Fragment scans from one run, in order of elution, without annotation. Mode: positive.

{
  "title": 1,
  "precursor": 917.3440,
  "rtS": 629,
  "m_z": [917.3440, 612.8839, 613.8903, 611.8788, 614.8932, 601.5129, 603.5265],
  "y": [100, 66, 35, 5, 3, 3, 3]
}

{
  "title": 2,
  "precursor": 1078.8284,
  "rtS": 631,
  "m_z": [195.0366, 196.0399, 116.9683],
  "y": [100, 11, 6]
}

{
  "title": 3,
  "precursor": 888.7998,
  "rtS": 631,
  "m_z": [589.5138, 603.5295, 888.7917, 601.5151, 591.5292, 871.7698, 575.5015, 617.5485, 615.5320, 265.2533, 587.4997, 885.9450, 339.2889, 853.7590, 263.2371],
  "y": [100, 69, 62, 54, 51, 23, 21, 14, 14, 5, 5, 4, 4, 3, 3]
}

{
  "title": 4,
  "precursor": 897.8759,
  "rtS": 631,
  "m_z": [589.5131, 603.5292, 601.5155, 591.5302, 617.5472, 575.4968, 600.4994, 615.5345, 598.5013, 599.5041, 880.7488, 265.2556, 184.0736, 597.4887, 871.7776, 577.5171, 263.2338, 838.6357],
  "y": [100, 88, 79, 66, 36, 28, 28, 18, 14, 14, 10, 10, 9, 8, 8, 8, 8, 7]
}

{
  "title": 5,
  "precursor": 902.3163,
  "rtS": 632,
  "m_z": [602.5183, 604.5341, 601.5155, 603.5266, 605.5400, 884.7746, 600.5049, 885.7762, 599.5015],
  "y": [100, 65, 59, 55, 18, 17, 9, 9, 4]
}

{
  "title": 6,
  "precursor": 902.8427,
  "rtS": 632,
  "m_z": [603.5207, 602.5168, 604.5333, 605.5358, 601.5132, 885.7750, 600.5040, 867.7646, 899.9041, 599.5000, 265.2518, 340.2929, 339.2884, 263.2370, 607.5539, 606.5518, 264.2404, 266.2559],
  "y": [100, 96, 69, 68, 56, 54, 14, 8, 6, 4, 4, 4, 4, 4, 4, 4, 3, 3]
}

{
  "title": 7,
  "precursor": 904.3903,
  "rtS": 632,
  "m_z": [604.5295, 603.5244, 605.5366, 602.5197, 606.5405, 886.7806, 601.5128, 607.5460, 887.7869, 600.5046],
  "y": [100, 92, 63, 49, 44, 17, 15, 10, 9, 4]
}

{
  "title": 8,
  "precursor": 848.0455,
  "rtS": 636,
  "m_z": [662.6266, 576.5014, 550.4858, 184.0739, 548.4834, 575.5001, 549.4933, 574.4889, 185.0751, 575.5225, 574.5186, 602.5324, 760.5729, 668.6474, 576.5325, 186.0732, 313.2859, 592.5978],
  "y": [100, 92, 80, 73, 73, 67, 51, 48, 38, 30, 30, 29, 26, 24, 22, 17, 17, 15]
}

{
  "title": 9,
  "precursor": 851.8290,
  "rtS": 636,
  "m_z": [578.5184, 577.5152, 552.5034, 551.5010, 550.4899, 606.5517, 549.4854, 580.5346, 834.7598, 849.0524, 239.2373],
  "y": [100, 74, 67, 49, 9, 5, 5, 4, 4, 4, 3]
}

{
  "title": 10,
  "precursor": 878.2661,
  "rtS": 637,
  "m_z": [578.5185, 604.5347, 577.5157, 603.5317, 579.5233, 605.5399, 576.5040, 860.7747],
  "y": [100, 68, 55, 29, 23, 16, 5, 3]
}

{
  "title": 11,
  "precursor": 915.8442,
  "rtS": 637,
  "m_z": [616.5356, 618.5501, 602.5200, 615.5311, 601.5166, 898.7943, 617.5493, 600.5031, 604.5394, 599.5014, 603.5364, 630.5516, 590.5164, 897.8776],
  "y": [100, 92, 82, 44, 43, 41, 41, 14, 10, 6, 6, 5, 4, 3]
}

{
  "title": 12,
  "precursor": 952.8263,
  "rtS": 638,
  "m_z": [952.8260, 653.5455, 603.5288, 935.8088, 631.5645, 605.5479, 629.5495, 651.5278, 655.5645, 625.5104, 339.2872, 627.5386, 601.5217, 917.8200, 597.4874, 655.5929, 184.0726, 265.2503],
  "y": [100, 15, 11, 10, 4, 3, 2, 2, 2, 2, 1, 1, 1, 1, 1, 1, 1, 1]
}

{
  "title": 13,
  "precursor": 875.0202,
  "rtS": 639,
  "m_z": [575.5042, 601.5153, 577.5206, 603.5374, 184.0744, 689.6447, 857.7543, 871.9639],
  "y": [100, 77, 62, 26, 16, 16, 8, 3]
}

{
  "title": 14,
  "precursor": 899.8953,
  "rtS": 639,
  "m_z": [602.5233, 600.5073, 881.7627, 601.5186, 882.7579, 184.0742, 599.5081, 603.5234, 603.5488, 625.5306, 896.8613, 881.7207, 577.5266, 263.2450],
  "y": [100, 70, 47, 41, 31, 29, 29, 8, 5, 5, 5, 5, 4, 4]
}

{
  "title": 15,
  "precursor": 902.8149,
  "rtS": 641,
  "m_z": [603.5276, 601.5126, 902.8059, 885.7830, 605.5414, 629.5474, 605.1390, 605.3301, 575.5006, 265.2527, 339.2893, 604.5651, 899.9195, 604.9317, 867.7728, 604.5912, 263.2374, 577.5149],
  "y": [100, 55, 51, 39, 39, 12, 11, 11, 9, 9, 9, 9, 8, 7, 5, 4, 4, 4]
}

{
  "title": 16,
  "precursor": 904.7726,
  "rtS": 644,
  "m_z": [604.5341, 605.5376, 603.5284, 602.5215, 606.5533, 607.5541, 887.7945, 601.5182, 901.9183, 265.2534, 631.5568, 869.7833, 266.2571, 630.5514, 577.5101],
  "y": [100, 98, 71, 38, 35, 34, 25, 13, 5, 5, 4, 4, 3, 3, 3]
}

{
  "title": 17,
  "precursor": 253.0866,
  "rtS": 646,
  "m_z": [195.0367, 116.9689, 59.0638, 253.0896, 134.9793, 88.9381],
  "y": [100, 83, 46, 10, 6, 3]
}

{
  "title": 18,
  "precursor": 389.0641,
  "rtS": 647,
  "m_z": [195.0373, 116.9695, 371.0551, 389.0655, 134.9796],
  "y": [100, 30, 17, 6, 5]
}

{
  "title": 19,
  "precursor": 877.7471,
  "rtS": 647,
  "m_z": [578.5195, 604.5358, 577.5171, 603.5328, 576.5062, 580.5355, 575.5024, 579.5319, 860.7756, 606.5511, 605.5492, 874.9807],
  "y": [100, 86, 75, 51, 25, 17, 14, 9, 8, 7, 4, 3]
}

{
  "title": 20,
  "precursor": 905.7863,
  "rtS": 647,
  "m_z": [606.5488, 605.5450, 604.5346, 603.5312, 632.5668, 578.5212, 577.5182, 631.5641, 888.8049, 607.5602, 608.5586, 902.9216, 265.2537],
  "y": [100, 85, 81, 56, 37, 34, 22, 18, 15, 5, 5, 5, 5]
}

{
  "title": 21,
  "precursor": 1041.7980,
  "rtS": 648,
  "m_z": [1041.7954, 195.0366, 883.7700, 907.7687, 847.6906, 657.5786, 1023.9806, 911.7918, 605.5456, 954.8377, 907.8681, 883.8105, 599.5074, 981.7913, 116.9659],
  "y": [100, 70, 25, 11, 11, 6, 5, 5, 4, 4, 4, 3, 3, 3, 2]
}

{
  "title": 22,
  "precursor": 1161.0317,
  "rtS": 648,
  "m_z": [1143.0184, 1161.0270, 630.6156, 612.6050, 264.2681],
  "y": [100, 89, 15, 4, 4]
}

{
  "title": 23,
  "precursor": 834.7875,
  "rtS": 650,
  "m_z": [537.5214, 834.7834, 561.5222, 563.5370, 535.5050, 575.5026, 817.7545, 589.5487, 577.5128, 549.4863],
  "y": [100, 95, 89, 41, 37, 26, 14, 8, 6, 5]
}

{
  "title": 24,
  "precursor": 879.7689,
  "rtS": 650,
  "m_z": [606.5503, 578.5187, 580.5336, 577.5156, 605.5469, 579.5304, 862.7900, 876.9934, 552.5073, 265.2544, 551.5017, 239.2384],
  "y": [100, 94, 85, 79, 76, 69, 7, 6, 5, 4, 3, 3]
}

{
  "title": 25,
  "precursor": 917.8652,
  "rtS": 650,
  "m_z": [618.5533, 617.5496, 604.5366, 620.5676, 602.5230, 603.5322, 619.5654, 900.8080, 601.5193, 616.5386, 606.5505, 615.5352, 605.5492, 578.5219, 580.5371, 579.5326, 577.5180],
  "y": [100, 50, 49, 29, 24, 21, 15, 12, 12, 10, 5, 5, 5, 4, 4, 3, 3]
}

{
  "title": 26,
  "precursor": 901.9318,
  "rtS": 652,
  "m_z": [602.5211, 601.5163, 604.5367, 603.5362, 184.0735, 884.7763, 600.5091],
  "y": [100, 51, 47, 24, 22, 16, 3]
}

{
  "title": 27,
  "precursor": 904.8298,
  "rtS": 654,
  "m_z": [603.5293, 605.5437, 904.8232, 631.5627, 577.5166, 887.8030, 607.5583, 607.1591, 575.5021, 265.2533, 901.9289, 606.9542, 606.5870, 605.1426, 607.3544, 604.5648, 339.2901, 341.3058],
  "y": [100, 95, 50, 31, 29, 21, 20, 10, 9, 8, 8, 7, 7, 7, 6, 5, 5, 4]
}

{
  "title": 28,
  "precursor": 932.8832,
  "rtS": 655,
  "m_z": [633.5713, 632.5679, 605.5410, 604.5374, 631.5621, 603.5306, 635.5886, 634.5862, 915.8274, 630.5537, 602.5223, 607.5566, 606.5529, 601.5183, 629.5498, 929.8570, 897.8151],
  "y": [100, 92, 69, 69, 54, 43, 29, 25, 24, 21, 19, 8, 7, 7, 6, 5, 3]
}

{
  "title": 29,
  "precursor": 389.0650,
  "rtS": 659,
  "m_z": [195.0371, 116.9690, 371.0561, 389.0650, 134.9792],
  "y": [100, 29, 17, 5, 4]
}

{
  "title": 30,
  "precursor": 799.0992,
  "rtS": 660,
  "m_z": [411.0479, 217.0184, 605.0748, 799.1021, 587.0554, 393.0359],
  "y": [100, 61, 30, 16, 5, 4]
}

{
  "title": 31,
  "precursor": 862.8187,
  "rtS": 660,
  "m_z": [563.5358, 589.5524, 565.5535, 603.5334, 577.5177, 591.5687, 862.8137, 845.7902, 575.5027, 561.5231],
  "y": [100, 67, 30, 24, 23, 20, 19, 19, 10, 7]
}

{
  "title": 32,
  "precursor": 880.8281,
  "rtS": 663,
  "m_z": [579.5303, 607.5611, 880.8246, 551.5019, 878.0037],
  "y": [100, 74, 53, 15, 3]
}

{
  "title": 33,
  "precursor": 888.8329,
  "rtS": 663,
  "m_z": [589.5517, 591.5669, 888.8285, 871.8073, 601.5176, 603.5321, 617.5855, 587.5383, 615.5691, 563.5375],
  "y": [100, 87, 35, 27, 21, 15, 11, 7, 5, 4]
}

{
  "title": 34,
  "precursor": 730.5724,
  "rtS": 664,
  "m_z": [339.2894, 730.5700, 392.2924, 294.3156, 712.5580],
  "y": [100, 87, 50, 4, 4]
}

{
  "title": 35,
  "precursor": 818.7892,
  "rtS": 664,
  "m_z": [818.7899, 521.5259, 545.5274, 519.5089, 760.5817, 547.5401, 184.0733, 633.5783, 573.5577, 547.4658, 801.7615, 703.6488, 519.4364, 339.2908, 533.5248, 573.4803, 185.0767, 521.4541],
  "y": [100, 30, 28, 25, 25, 23, 17, 14, 7, 5, 5, 4, 4, 3, 3, 3, 3, 2]
}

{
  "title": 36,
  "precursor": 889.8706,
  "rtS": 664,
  "m_z": [590.5567, 592.5722, 589.5531, 591.5692, 872.8098, 602.5208, 618.5892, 604.5340, 601.5163, 617.5844, 588.5410, 603.5338, 616.5722, 605.5492, 574.4908],
  "y": [100, 96, 50, 48, 37, 18, 14, 10, 10, 6, 5, 5, 5, 4, 4]
}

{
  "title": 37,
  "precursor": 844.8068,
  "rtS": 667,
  "m_z": [184.0741, 844.8002, 547.5424, 545.5291, 573.5583, 659.5952, 573.4888, 827.7798, 547.4709, 549.5587, 841.9753, 571.5445, 827.7065],
  "y": [100, 61, 60, 27, 19, 15, 11, 9, 8, 5, 5, 4, 4]
}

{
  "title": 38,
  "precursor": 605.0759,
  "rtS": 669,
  "m_z": [217.0184, 411.0468, 605.0755],
  "y": [100, 84, 4]
}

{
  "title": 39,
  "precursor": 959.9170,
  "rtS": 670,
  "m_z": [660.5981, 662.6143, 602.5217, 659.5956, 601.5179, 661.6124, 604.5375, 632.5682, 942.8535, 603.5343, 631.5650, 686.6136, 576.5045, 688.6301, 658.5839, 630.5522, 575.5013, 685.6105],
  "y": [100, 68, 56, 54, 36, 34, 33, 26, 24, 20, 14, 14, 12, 10, 9, 8, 8, 6]
}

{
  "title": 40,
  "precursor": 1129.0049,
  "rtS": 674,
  "m_z": [1129.0055, 855.7407, 575.5016, 829.7260, 577.5161, 573.4863, 603.5333, 601.5154, 599.4997, 857.7554, 1111.9797, 831.7397, 549.4855, 547.4722, 837.7277, 551.5000, 883.7730],
  "y": [100, 39, 21, 15, 13, 12, 9, 9, 5, 5, 5, 5, 3, 2, 2, 1, 1]
}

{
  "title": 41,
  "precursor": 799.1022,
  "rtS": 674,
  "m_z": [411.0457, 217.0182, 605.0725, 799.0991, 587.0580],
  "y": [100, 58, 31, 16, 4]
}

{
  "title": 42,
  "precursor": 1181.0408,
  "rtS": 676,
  "m_z": [1181.0342, 881.7557, 601.5163, 883.7691, 603.5314, 599.4998, 1164.0028, 879.7407, 863.7434, 907.7708],
  "y": [100, 50, 22, 18, 12, 12, 6, 2, 2, 2]
}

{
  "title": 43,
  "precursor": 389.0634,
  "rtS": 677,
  "m_z": [195.0368, 116.9687, 371.0556, 389.0678, 134.9788],
  "y": [100, 29, 18, 6, 5]
}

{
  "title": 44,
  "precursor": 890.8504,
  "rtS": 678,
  "m_z": [591.5676, 593.5837, 617.5850, 890.8459, 619.6005, 575.5023, 873.8236, 603.5335, 589.5548, 563.5392, 645.6125],
  "y": [100, 66, 49, 34, 25, 18, 18, 17, 12, 4, 3]
}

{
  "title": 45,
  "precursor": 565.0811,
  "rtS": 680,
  "m_z": [371.0540, 195.0369, 329.0078, 565.0796, 310.9973, 353.0421],
  "y": [100, 26, 14, 8, 5, 4]
}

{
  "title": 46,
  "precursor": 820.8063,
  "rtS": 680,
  "m_z": [820.8085, 547.5414, 521.5297, 549.5566, 549.4867, 547.4739, 575.5023, 575.5763, 521.4551, 762.5865, 561.5660, 523.4699, 535.5427, 563.5784, 505.4978, 743.6319, 184.0747],
  "y": [100, 67, 39, 31, 17, 15, 13, 10, 8, 7, 7, 6, 4, 3, 3, 2, 2]
}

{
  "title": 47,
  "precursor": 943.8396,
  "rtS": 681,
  "m_z": [646.6196, 644.6034, 645.6172, 926.8582, 643.5986, 602.5215, 672.6349, 601.5176, 648.6343, 671.6312, 574.4946, 59.0634, 618.5911, 620.6011, 635.5950],
  "y": [100, 54, 48, 43, 27, 14, 13, 7, 5, 5, 4, 4, 4, 3, 3]
}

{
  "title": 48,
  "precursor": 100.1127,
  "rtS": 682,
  "m_z": [55.0573, 83.0874, 100.1140, 53.0427],
  "y": [100, 79, 55, 4]
}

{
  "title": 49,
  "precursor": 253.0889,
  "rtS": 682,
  "m_z": [195.0369, 116.9688, 59.0631, 253.0896, 134.9791, 88.9376],
  "y": [100, 82, 54, 10, 7, 3]
}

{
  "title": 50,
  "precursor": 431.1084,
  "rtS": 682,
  "m_z": [237.0834, 195.0363, 116.9677, 431.1118, 134.9786],
  "y": [100, 78, 19, 10, 3]
}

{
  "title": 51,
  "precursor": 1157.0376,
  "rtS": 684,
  "m_z": [1157.0350, 857.7582, 603.5342, 883.7723, 601.5182, 577.5182, 575.5025, 1140.0116, 855.7397, 859.7723, 605.5485, 885.7859],
  "y": [100, 43, 32, 27, 24, 18, 11, 10, 5, 5, 3, 2]
}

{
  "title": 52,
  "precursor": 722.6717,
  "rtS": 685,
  "m_z": [369.3506, 722.6806, 607.5641, 607.5394, 705.4480, 705.4861, 705.5567, 605.5594, 257.2274, 705.6451, 161.1336, 147.1176, 367.3433, 259.2431, 123.1186, 179.1806],
  "y": [100, 42, 17, 12, 6, 6, 6, 5, 5, 5, 5, 4, 3, 3, 3, 3]
}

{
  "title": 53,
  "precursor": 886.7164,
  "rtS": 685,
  "m_z": [587.5755, 589.5906, 886.7254, 869.8325, 184.0736, 589.5226, 601.5179, 561.5587, 587.5020, 615.6030, 559.5435],
  "y": [100, 87, 41, 16, 13, 7, 6, 5, 4, 4, 3]
}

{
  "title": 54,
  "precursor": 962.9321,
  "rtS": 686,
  "m_z": [663.6184, 662.6125, 604.5332, 605.5370, 689.6303, 661.6080, 665.6339, 577.5063, 664.6278, 688.6283, 576.5032, 603.5309, 660.5976, 691.6494, 575.5013, 578.5157, 690.6428, 579.5253],
  "y": [100, 81, 51, 50, 44, 35, 33, 30, 29, 29, 27, 15, 12, 12, 11, 10, 9, 9]
}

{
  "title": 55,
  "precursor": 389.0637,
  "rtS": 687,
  "m_z": [195.0367, 116.9688, 371.0547, 389.0635, 134.9785],
  "y": [100, 30, 19, 7, 5]
}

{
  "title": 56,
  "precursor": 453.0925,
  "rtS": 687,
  "m_z": [259.0653, 217.0178, 453.0934],
  "y": [100, 35, 24]
}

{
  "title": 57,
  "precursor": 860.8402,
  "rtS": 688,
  "m_z": [561.5595, 860.8380, 563.5757, 587.5753, 589.5898, 843.8091, 559.5437, 675.6245],
  "y": [100, 79, 28, 18, 16, 5, 4, 4]
}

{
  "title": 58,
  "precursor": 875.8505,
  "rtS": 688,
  "m_z": [576.5048, 602.5207, 578.5196, 690.6434, 575.5012, 601.5172, 604.5339, 577.5168, 858.7572, 576.5751, 603.5295, 593.5868, 619.6032, 575.5725, 689.6398, 59.0632],
  "y": [100, 70, 57, 57, 55, 33, 31, 31, 18, 15, 15, 9, 9, 7, 6, 4]
}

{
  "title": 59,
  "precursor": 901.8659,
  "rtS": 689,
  "m_z": [602.5207, 604.5367, 601.5179, 603.5330, 884.7708, 619.6025, 184.0729],
  "y": [100, 52, 51, 26, 18, 6, 5]
}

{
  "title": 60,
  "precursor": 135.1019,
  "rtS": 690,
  "m_z": [73.0673, 135.1033, 89.0616, 117.0945, 59.0539],
  "y": [100, 44, 27, 5, 3]
}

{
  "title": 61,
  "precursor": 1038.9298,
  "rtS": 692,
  "m_z": [1038.9386, 844.6777, 741.6722, 1021.9196, 599.5009, 653.5388, 689.6371, 195.0368, 739.6532, 184.0733, 689.6641, 1003.9042, 980.8430, 743.6879, 953.8174, 985.7420],
  "y": [100, 35, 10, 10, 5, 4, 4, 4, 3, 3, 2, 2, 2, 1, 1, 1]
}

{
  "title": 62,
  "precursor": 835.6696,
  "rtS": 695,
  "m_z": [835.6617, 776.5904, 652.5959, 562.5631, 536.5469, 535.5502, 561.5584, 772.5231, 748.4975, 652.6328, 564.5166, 564.5864, 818.8031, 662.6272, 576.5083, 563.4988, 184.0753, 562.4938],
  "y": [100, 16, 9, 7, 5, 2, 2, 1, 1, 1, 1, 1, 1, 1, 1, 1, 1, 1]
}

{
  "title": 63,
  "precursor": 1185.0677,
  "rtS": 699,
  "m_z": [1185.0686, 885.7865, 603.5330, 605.5469, 883.7711, 601.5178, 1168.0448, 911.8048, 577.5162, 887.8023, 631.5639, 629.5491, 857.7527, 575.5035],
  "y": [100, 30, 24, 13, 12, 10, 6, 5, 3, 3, 2, 2, 2, 1]
}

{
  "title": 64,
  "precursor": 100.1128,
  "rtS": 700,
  "m_z": [55.0576, 83.0877, 100.1151, 53.0419],
  "y": [100, 76, 62, 6]
}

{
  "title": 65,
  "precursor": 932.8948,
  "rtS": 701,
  "m_z": [633.6129, 635.6323, 915.8634, 647.6337, 659.6324, 874.7097, 605.5488, 619.6015, 631.5679, 645.6180, 603.5359, 673.6454, 617.5606, 906.7589, 589.5200, 604.5328, 661.6505, 632.5657],
  "y": [100, 19, 18, 18, 18, 17, 16, 16, 14, 14, 14, 10, 9, 4, 4, 3, 3, 3]
}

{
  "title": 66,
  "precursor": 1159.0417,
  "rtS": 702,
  "m_z": [1159.0535, 603.5329, 605.5474, 885.7873, 859.7701, 577.5168, 601.5166, 857.7504, 1142.0251, 575.5019, 579.5278, 994.8918, 523.3546, 631.5588, 1155.3367, 964.8605, 589.5112, 573.4915],
  "y": [100, 16, 13, 12, 10, 10, 9, 8, 4, 4, 2, 2, 1, 1, 1, 1, 1, 1]
}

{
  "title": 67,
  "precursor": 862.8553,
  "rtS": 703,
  "m_z": [862.8546, 563.5754, 589.5904, 591.6050, 561.5573, 533.5276, 535.5400, 845.8315, 575.5747, 547.5419, 519.5127, 563.5062, 577.5909],
  "y": [100, 79, 62, 24, 16, 6, 4, 4, 4, 4, 4, 3, 3]
}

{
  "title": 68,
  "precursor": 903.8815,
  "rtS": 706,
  "m_z": [604.5366, 603.5330, 602.5200, 606.5504, 886.7884, 601.5143, 605.5468],
  "y": [100, 53, 10, 8, 7, 5, 5]
}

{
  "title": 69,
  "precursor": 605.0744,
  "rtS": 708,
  "m_z": [217.0182, 411.0452, 605.0745],
  "y": [100, 88, 10]
}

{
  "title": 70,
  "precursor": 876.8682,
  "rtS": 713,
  "m_z": [577.5168, 603.5323, 575.5007, 605.6191, 577.5859, 579.5286, 691.6467, 576.5045, 605.5452, 859.7695, 603.6030, 533.5271, 602.5217, 578.5187],
  "y": [100, 69, 9, 9, 8, 7, 6, 6, 5, 5, 4, 4, 4, 3]
}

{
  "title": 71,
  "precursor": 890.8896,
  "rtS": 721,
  "m_z": [890.8843, 591.6047, 617.6219, 591.5316, 619.6360, 589.5920, 547.5411, 561.5617, 603.5319, 575.5732, 603.6039, 563.5714, 605.6211, 873.8532, 533.5262, 803.5525, 617.5541, 535.5446],
  "y": [100, 50, 16, 15, 15, 12, 12, 10, 8, 6, 6, 4, 4, 3, 3, 3, 2, 2]
}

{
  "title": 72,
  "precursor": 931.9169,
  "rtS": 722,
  "m_z": [873.7117, 632.5674, 604.5352, 631.5628, 603.5346, 59.0631, 634.5835, 184.0733, 914.8258, 630.5555, 602.5198, 872.7054, 629.5455, 100.1127, 606.5500, 633.5840, 601.5217],
  "y": [100, 87, 54, 41, 30, 18, 13, 10, 10, 8, 7, 6, 5, 4, 4, 3, 3]
}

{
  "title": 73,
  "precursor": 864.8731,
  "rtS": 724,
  "m_z": [864.8704, 591.6043, 563.5744, 577.5909, 535.5429, 577.5184, 591.5352, 565.5179, 782.5661, 549.5582, 605.6202, 521.5296, 805.5679, 619.6387, 847.8348],
  "y": [100, 74, 22, 16, 16, 12, 11, 11, 11, 9, 7, 7, 3, 2, 2]
}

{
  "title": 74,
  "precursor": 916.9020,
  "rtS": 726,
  "m_z": [916.9003, 617.6208, 617.5485, 59.0629, 645.6522, 603.5322, 858.6937, 589.5908, 561.5601, 619.6361, 575.5746, 573.5572, 829.5640, 619.5591, 899.8760, 631.6431, 601.5168, 643.6380],
  "y": [100, 64, 24, 23, 23, 13, 8, 8, 7, 7, 7, 7, 6, 5, 4, 4, 4, 4]
}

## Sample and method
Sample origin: Mus musculus
Sample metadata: treatment: high-fat diet (54% kcal lard); time: 36 weeks of age; strain: BKS (C57BLKS/J); method: QTOF positive mode; material: sciatic nerve; genotype: wild type
Title: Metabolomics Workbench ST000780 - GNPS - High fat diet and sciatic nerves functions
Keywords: Metabolomics Workbench, ST000780, MS analysis
